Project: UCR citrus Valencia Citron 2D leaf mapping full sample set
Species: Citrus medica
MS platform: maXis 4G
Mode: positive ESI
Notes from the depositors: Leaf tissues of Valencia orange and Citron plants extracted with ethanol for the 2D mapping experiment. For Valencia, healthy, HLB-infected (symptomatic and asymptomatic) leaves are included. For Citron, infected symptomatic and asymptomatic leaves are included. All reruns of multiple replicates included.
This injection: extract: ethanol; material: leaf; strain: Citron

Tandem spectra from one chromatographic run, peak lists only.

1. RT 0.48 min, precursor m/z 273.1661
mz = [149.9849,186.0254,190.9479,194.9959,205.0148,231.9514,244.0082,245.0564,249.0569,250.9218,253.9147,254.1676,257.1783,263.1311,264.1335,271.1501,273.1638];
I = [789,526,658,691,724,461,526,822,592,493,461,987,757,921,592,1184,10000];

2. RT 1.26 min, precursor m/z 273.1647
mz = [87.0413,117.0899,159.0027,165.0825,186.9932,206.9820,207.0309,208.9476,209.0549,215.1217,217.0101,232.9857,254.1725,257.0377,257.1394,264.9423,271.1399,273.1656];
I = [1017,797,797,1327,1327,797,1460,1239,974,885,929,1017,1017,1151,1106,840,708,10000];

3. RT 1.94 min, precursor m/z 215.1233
mz = [115.0651,131.0280,142.9535,149.9423,174.0320,182.0736,200.9785,215.1240];
I = [500,833,750,667,917,2500,833,10000];

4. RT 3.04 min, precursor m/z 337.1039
mz = [140.9950,149.0605,186.0445,207.0499,208.9067,209.0544,244.1122,246.9715,257.9333,262.0103,268.9923,287.0636,299.9012,307.1215,310.9132,311.1571,331.1905,337.1060];
I = [1288,1212,947,1136,1023,1099,1212,1099,947,833,1023,1174,1099,833,1061,909,1174,10000];

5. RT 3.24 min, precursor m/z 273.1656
mz = [144.9893,151.0385,163.0253,163.0761,169.0144,178.9975,213.9892,215.8980,229.2638,231.1775,233.0683,242.0502,244.9417,245.1011,247.1345,261.0007,261.1318,273.1630];
I = [1234,1322,969,1146,1190,969,1410,969,1146,1057,1057,1057,1851,969,1013,1234,1278,10000];

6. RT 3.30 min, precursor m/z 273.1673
mz = [84.9602,94.9786,100.9666,107.0529,140.9816,149.0551,153.9752,154.9790,166.0088,205.0734,210.0699,222.9445,242.0617,248.9700,254.9820,257.8889,271.1506,273.1675];
I = [739,895,1012,1362,856,856,1050,973,817,973,1012,856,701,739,739,817,856,10000];

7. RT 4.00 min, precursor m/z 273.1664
mz = [126.0285,176.9969,203.0173,219.1708,223.0416,227.1327,231.0952,232.9770,233.0521,237.9165,245.0728,246.9876,251.0333,255.1174,256.8927,256.9277,271.1412,273.1657];
I = [1007,899,612,935,1115,720,828,828,648,1223,828,863,1007,612,1079,792,1331,10000];

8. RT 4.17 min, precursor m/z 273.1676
mz = [99.0394,161.9430,174.1053,176.8813,178.0517,180.0273,186.9821,192.0347,211.9835,213.9179,216.9220,229.9446,233.0335,236.1241,243.9446,256.9940,271.1526,273.1653];
I = [704,815,667,1074,889,667,926,1296,1148,1074,704,1074,852,667,1037,741,1815,10000];

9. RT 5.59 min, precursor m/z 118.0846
mz = [113.9605,118.0842];
I = [773,10000];

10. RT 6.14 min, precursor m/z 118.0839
mz = [118.0054,118.0845];
I = [1302,10000];

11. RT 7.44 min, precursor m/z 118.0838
mz = [105.5178,110.5268,118.0838];
I = [1100,1244,10000];

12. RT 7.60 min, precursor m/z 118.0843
mz = [75.0539,96.0086,108.5263,118.0856];
I = [743,946,1317,10000];

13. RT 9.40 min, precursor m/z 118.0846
mz = [106.0344,113.0246,118.0836];
I = [1103,992,10000];

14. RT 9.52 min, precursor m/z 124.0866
mz = [123.0868,123.9639,124.0342,124.0852];
I = [1071,1608,938,10000];

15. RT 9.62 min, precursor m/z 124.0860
mz = [96.0766,107.0590,124.0850];
I = [519,952,10000];

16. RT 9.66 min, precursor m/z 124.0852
mz = [84.9546,124.0840];
I = [990,10000];

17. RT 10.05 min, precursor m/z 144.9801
mz = [121.9643,123.9554,131.9612,134.0111,144.9797];
I = [10000,332,1071,765,1709];

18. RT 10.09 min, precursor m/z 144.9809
mz = [121.9637,122.0191,123.9591,131.9603,140.9932,144.9794];
I = [10000,833,1729,1204,463,5093];

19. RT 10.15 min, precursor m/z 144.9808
mz = [84.9562,102.0620,121.9655,122.0184,122.9747,123.9661,124.0247,131.9696,133.9560,144.9792];
I = [520,917,10000,703,1223,1835,489,1284,489,8408];

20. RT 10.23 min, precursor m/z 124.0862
mz = [123.0791,123.9261,123.9637,124.0383,124.0850,124.1587];
I = [1088,850,2007,1632,10000,646];

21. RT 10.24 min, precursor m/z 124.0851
mz = [115.9608,124.0853];
I = [584,10000];

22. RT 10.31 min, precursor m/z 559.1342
mz = [101.0693,104.0610,177.0516,188.9412,254.0363,256.9616,261.0462,276.8307,277.9322,279.1805,357.0195,373.0873,468.0147,501.3793,529.2413,556.5365,557.2620,559.1288];
I = [478,478,450,590,506,590,590,506,450,562,562,674,703,450,478,478,478,10000];

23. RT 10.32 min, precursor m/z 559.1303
mz = [247.0410,287.0002,300.0544,302.0668,302.9372,357.0647,360.9974,385.1808,490.1645,513.3444,514.1458,552.0090,559.1313];
I = [477,263,444,280,362,526,197,263,526,444,493,197,10000];

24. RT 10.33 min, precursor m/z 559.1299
mz = [137.0555,158.9234,181.0691,184.9979,206.9555,286.0135,301.0697,357.0721,357.3864,359.1375,369.0604,373.1039,379.1513,403.1876,432.9609,535.0784,551.0306,559.1323];
I = [513,375,434,513,473,710,513,631,256,316,355,256,276,572,434,296,296,10000];

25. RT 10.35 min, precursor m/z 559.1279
mz = [82.0263,192.9227,226.0286,304.9329,306.0063,341.8650,357.2367,387.1706,510.9858,511.1765,544.1390,559.1280];
I = [1062,879,623,623,476,842,806,732,769,732,989,10000];

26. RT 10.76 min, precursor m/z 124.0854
mz = [84.0425,119.0142,124.0865];
I = [565,655,10000];

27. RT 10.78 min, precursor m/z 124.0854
mz = [121.9758,124.0846];
I = [789,10000];

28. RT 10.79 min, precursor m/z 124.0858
mz = [123.0748,123.0891,123.9615,124.0849];
I = [530,1501,994,10000];

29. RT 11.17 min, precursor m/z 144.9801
mz = [103.9542,104.9538,121.9641,122.9678,123.9619,131.9591,132.9640,133.9598,144.9820];
I = [260,260,10000,406,1493,714,227,244,2891];

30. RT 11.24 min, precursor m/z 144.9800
mz = [85.0353,117.9562,121.9643,123.9631,127.9768,131.9587,132.9602,133.9592,144.9791];
I = [345,214,10000,1082,262,880,428,238,4519];

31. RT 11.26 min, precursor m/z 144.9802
mz = [79.9460,85.0369,102.0659,103.9567,116.9733,121.9648,123.9622,131.9595,144.9820];
I = [481,678,481,372,547,10000,678,2976,2888];

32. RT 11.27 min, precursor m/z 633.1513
mz = [168.0513,223.0589,223.0792,225.0448,226.0455,271.9783,285.0050,297.0860,297.1763,355.0739,371.0639,373.1062,431.0915,527.7126,560.3922,593.0146,630.6200,633.1497];
I = [435,272,353,258,312,272,381,408,408,638,462,462,326,340,272,489,394,10000];

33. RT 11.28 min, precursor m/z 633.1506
mz = [224.0672,238.9465,265.9161,285.0083,317.8931,324.8938,359.1370,359.8895,373.0972,374.1008,419.0266,430.0906,463.8137,481.2522,498.8494,571.8328,633.1471];
I = [737,597,1088,562,491,1123,597,526,912,632,562,877,456,702,491,702,10000];

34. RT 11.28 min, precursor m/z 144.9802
mz = [121.9648,123.9611,131.9607,144.9790];
I = [10000,1059,3850,3484];

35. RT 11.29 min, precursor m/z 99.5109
mz = [88.0046,89.0021,97.0065];
I = [10000,2190,1168];

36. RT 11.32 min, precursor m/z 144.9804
mz = [104.0444,121.9637,123.9634,131.9572,144.9810];
I = [258,10000,739,1819,2747];

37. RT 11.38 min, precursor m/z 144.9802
mz = [103.9525,121.9635,122.9672,123.9625,131.9599,133.9580,144.9798];
I = [394,10000,257,1576,2688,274,3289];

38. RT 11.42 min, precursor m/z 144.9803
mz = [114.9607,121.9636,122.9659,123.9600,131.9585,144.9805];
I = [525,10000,470,2487,4697,5967];

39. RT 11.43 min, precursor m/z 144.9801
mz = [102.0629,102.9439,120.9812,121.9639,123.9627,123.9961,131.9598,144.9782];
I = [282,282,222,10000,1466,282,2786,741];

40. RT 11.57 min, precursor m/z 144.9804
mz = [85.0367,121.9647,131.9594,133.9550,144.9818];
I = [291,10000,2097,436,1406];

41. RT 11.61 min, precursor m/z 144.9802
mz = [103.9561,121.9637,122.0018,122.1626,123.9631,131.9614,133.9613,144.9783];
I = [292,10000,359,213,775,1863,359,1729];

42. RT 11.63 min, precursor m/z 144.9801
mz = [85.0330,103.9580,115.9600,121.9645,123.9627,131.9601,133.9566,144.9812];
I = [443,443,468,10000,566,5737,1059,3103];

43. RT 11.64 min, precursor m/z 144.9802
mz = [85.0398,121.9630,123.9601,131.9617,144.9813];
I = [414,10000,381,1361,1503];

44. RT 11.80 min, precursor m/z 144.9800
mz = [80.9392,121.9640,123.9611,131.9602,133.9419,133.9558,144.9807];
I = [362,10000,1182,2546,264,348,2976];

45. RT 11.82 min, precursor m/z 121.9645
mz = [97.0064,121.9649];
I = [762,10000];

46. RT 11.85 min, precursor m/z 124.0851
mz = [83.0584,107.0542,124.0871];
I = [258,269,10000];

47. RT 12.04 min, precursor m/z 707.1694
mz = [167.0534,184.8859,185.8873,233.1375,267.0042,297.0818,299.0643,300.0641,355.0419,355.0697,361.0134,371.0964,372.0941,467.2946,477.8048,492.8817,663.6956,707.1664];
I = [313,445,313,527,412,379,791,511,396,346,412,313,857,428,330,428,363,10000];

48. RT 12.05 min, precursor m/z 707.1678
mz = [170.0949,265.0264,269.0077,284.9991,316.1417,319.8021,346.7853,347.0150,355.0715,356.0620,356.1196,359.0060,371.1085,399.8653,430.0833,536.8259,705.4933,707.1671];
I = [633,608,684,785,430,430,709,456,608,456,557,481,481,684,1266,456,557,10000];

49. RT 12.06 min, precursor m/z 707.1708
mz = [157.1276,211.0043,215.9956,273.9079,285.0026,297.0869,298.0895,356.9455,365.1842,371.1514,409.9038,450.7773,549.8162,558.8934,642.6630,666.0470,705.4724,707.1715];
I = [2037,1019,1019,1019,972,1945,972,1157,1343,926,1204,880,880,833,1065,880,1157,10000];

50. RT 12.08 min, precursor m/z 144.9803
mz = [121.9644,121.9981,123.9639,131.9600,144.9815];
I = [10000,203,920,1671,3550];

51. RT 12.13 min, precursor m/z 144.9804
mz = [121.9642,123.9630,131.9605,144.9811];
I = [10000,868,2417,3286];

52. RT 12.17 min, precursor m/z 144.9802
mz = [83.0440,98.9534,121.9641,122.9662,123.9613,131.9595,144.9788];
I = [208,248,10000,228,531,2800,3406];

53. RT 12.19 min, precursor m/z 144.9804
mz = [121.9647,123.9600,131.9593,133.9575,144.9792];
I = [10000,809,2500,227,4092];

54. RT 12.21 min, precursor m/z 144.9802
mz = [121.9643,123.9608,131.9598,144.9794];
I = [10000,1143,1674,3782];

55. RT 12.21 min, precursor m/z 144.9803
mz = [121.9643,123.9647,131.9607,144.9816];
I = [10000,974,1533,3374];

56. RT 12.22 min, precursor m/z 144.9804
mz = [85.0363,121.9645,122.9634,123.9586,131.9605,133.9590,144.9809];
I = [271,10000,459,1233,1647,263,3608];

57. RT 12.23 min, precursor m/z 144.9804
mz = [121.9639,123.9624,131.9602,144.9807];
I = [10000,404,1294,4309];

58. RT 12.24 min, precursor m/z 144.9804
mz = [121.9644,123.9605,129.0273,131.9610,133.9623,144.9790];
I = [10000,970,217,2305,572,2184];

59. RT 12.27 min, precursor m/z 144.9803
mz = [121.9645,123.9640,131.9597,144.9798];
I = [10000,718,2272,3062];

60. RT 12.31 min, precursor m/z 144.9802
mz = [121.9636,123.9637,131.9614,144.9792];
I = [10000,1232,2590,3145];
